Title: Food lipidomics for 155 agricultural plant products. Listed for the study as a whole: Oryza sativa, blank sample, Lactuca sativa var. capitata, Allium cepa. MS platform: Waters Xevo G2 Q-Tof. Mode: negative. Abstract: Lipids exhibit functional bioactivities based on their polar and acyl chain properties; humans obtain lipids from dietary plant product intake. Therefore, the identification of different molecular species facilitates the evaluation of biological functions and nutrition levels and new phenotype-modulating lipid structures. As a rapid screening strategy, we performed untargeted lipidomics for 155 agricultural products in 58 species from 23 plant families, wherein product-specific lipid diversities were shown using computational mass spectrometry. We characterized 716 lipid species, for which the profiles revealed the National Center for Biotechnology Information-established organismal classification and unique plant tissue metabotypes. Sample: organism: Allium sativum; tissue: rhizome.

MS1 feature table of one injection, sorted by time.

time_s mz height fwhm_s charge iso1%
541 197.807 3.9e2 7 - -
542 146.880 2.3e2 2 - -
542 288.752 1.9e2 3 - -
542 696.474 1.8e2 3 - -
542 124.051 1.1e2 2 - -
542 137.037 1.6e2 4 - -
542 144.883 3.9e2 4 - -
543 106.043 1.2e2 3 - -
543 734.461 1.1e2 2 - -
543 146.966 3.4e2 6 - -
543 255.822 1.5e2 2 - -
543 148.051 1.5e2 3 - -
543 221.848 1.7e2 2 - -
543 162.892 1.2e2 2 - -
543 122.034 2.2e2 2 - -
544 160.841 1.3e2 2 - -
545 672.462 3.2e2 2 - -
545 219.845 4.0e2 4 - -
545 182.835 1.8e2 2 - -
545 142.883 2.3e2 3 - -
545 134.038 1.9e2 1 - -
545 106.039 1.6e2 1 - -
546 127.053 1.4e2 1 - -
546 197.811 3.9e2 3 - -
546 319.226 1.4e2 2 - -
546 187.945 1.8e2 2 - -
546 322.718 2.9e2 4 - -
546 107.025 1.9e2 3 - -
547 119.946 1.5e2 2 - -
547 144.882 3.8e2 5 - -
547 243.897 3.2e2 1 - -
547 195.810 4.8e2 3 - -
548 320.720 3.0e2 3 - -
548 324.716 3.3e2 3 - -
548 696.459 2.5e2 3 - -
548 123.055 2.6e2 3 - -
548 159.971 1.1e2 2 - -
548 100.934 4.6e2 4 - -
548 697.484 1.3e2 2 - -
549 199.803 2.3e2 5 - -
549 191.017 1.4e2 3 - -
549 137.006 1.1e2 3 - -
550 695.459 3.6e2 2 - -
550 162.842 1.5e2 1 - -
550 130.043 1.2e2 3 - -
550 195.817 2.4e2 3 - -
550 144.886 2.3e2 2 - -
550 319.224 2.2e2 3 - -
550 157.929 2.1e2 2 - -
550 257.817 1.6e2 2 - -
550 324.723 1.3e2 2 - -
551 121.031 2.7e2 1 - -
551 221.844 2.8e2 6 - -
551 158.975 4.3e2 3 - -
551 138.022 1.6e2 2 - -
551 124.057 1.1e2 2 - -
552 219.845 4.2e2 3 - -
552 142.883 2.5e2 2 - -
552 119.946 1.9e2 3 - -
552 320.715 2.0e2 3 - -
553 322.716 3.8e2 3 - -
553 100.933 4.7e2 7 - -
554 144.878 2.5e2 2 - -
554 695.461 3.5e2 3 - -
554 136.048 2.6e2 1 - -
555 324.709 2.2e2 3 - -
555 136.057 1.3e2 3 - -
555 697.462 1.8e2 2 - -
555 106.041 2.4e2 4 - -
555 135.054 1.8e2 3 - -
556 286.759 2.0e2 2 - -
556 195.809 3.0e2 5 - -
556 320.719 2.4e2 2 - -
556 219.844 2.3e2 3 - -
556 124.050 1.7e2 2 - -
557 322.710 3.3e2 2 - -
557 135.017 1.4e2 2 - -
558 324.718 1.5e2 2 - -
558 191.858 1.2e2 3 - -
558 146.965 4.4e2 5 - -
558 695.473 2.4e2 1 - -
558 696.470 1.9e2 1 - -
558 119.948 1.5e2 2 - -
558 319.230 1.1e2 2 - -
558 142.884 3.9e2 2 - -
558 199.803 1.7e2 2 - -
558 485.282 1.4e2 2 - -
559 322.719 5.0e2 1 - -
559 218.877 1.0e2 2 - -
559 221.846 2.1e2 3 - -
559 162.841 1.6e2 6 - -
559 125.036 1.0e2 4 - -
560 160.892 1.8e2 2 - -
560 187.938 2.9e2 3 - -
560 672.463 3.7e2 2 - -
560 136.049 2.1e2 1 - -
560 137.029 2.0e2 1 - -
560 300.204 1.5e2 2 - -
560 123.054 1.9e2 2 - -
561 226.902 2.1e2 2 - -
